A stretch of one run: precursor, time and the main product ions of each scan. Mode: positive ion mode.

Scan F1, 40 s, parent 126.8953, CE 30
#Ion m/z, rel_int
126.8952, 999
107.7140, 126
117.4782, 116

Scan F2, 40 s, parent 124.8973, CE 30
#Ion m/z, rel_int
124.8973, 999
66.2989, 152

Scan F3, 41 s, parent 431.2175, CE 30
#Ion m/z, rel_int
107.9666, 999
95.0858, 826
384.0268, 820
153.1687, 819

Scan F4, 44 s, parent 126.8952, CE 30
#Ion m/z, rel_int
126.8952, 999
50.2862, 182
64.8835, 168
87.8623, 165
54.3315, 145

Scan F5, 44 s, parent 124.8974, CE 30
#Ion m/z, rel_int
124.8975, 999
106.8737, 136

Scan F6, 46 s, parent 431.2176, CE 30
#Ion m/z, rel_int
107.9667, 999
105.0696, 751
168.0709, 660
50.0723, 554
50.9935, 509
163.1053, 508

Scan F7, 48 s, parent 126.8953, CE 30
#Ion m/z, rel_int
126.8955, 999
108.2020, 158

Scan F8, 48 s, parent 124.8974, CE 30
#Ion m/z, rel_int
124.8973, 999
95.0806, 124

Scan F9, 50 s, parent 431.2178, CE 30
#Ion m/z, rel_int
107.9672, 999
233.7337, 880
155.0148, 841
70.9164, 831
101.9064, 820
331.0853, 775
141.9779, 734
145.0031, 726
278.7623, 711

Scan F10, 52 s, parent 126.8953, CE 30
#Ion m/z, rel_int
126.8952, 999
110.0575, 158
88.8012, 149
87.5233, 143
104.6893, 140
96.6594, 133

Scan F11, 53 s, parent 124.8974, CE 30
#Ion m/z, rel_int
124.8972, 999
73.9590, 107

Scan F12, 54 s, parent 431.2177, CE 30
#Ion m/z, rel_int
107.9669, 999
105.0703, 567
83.6495, 476
72.3499, 449

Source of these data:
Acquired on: Thermo Q Exactive HF hybrid Orbitrap
Run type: pooled QC
This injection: material: Feces; chromatography: HILIC; XBridge BEH Amide (100 x 2.1mm,2.5um)
Title: Short-term alterations in dietary amino acids override host genetic susceptibility and reveal mechanisms of Salmonella Typhimurium small intestine colonization
Repository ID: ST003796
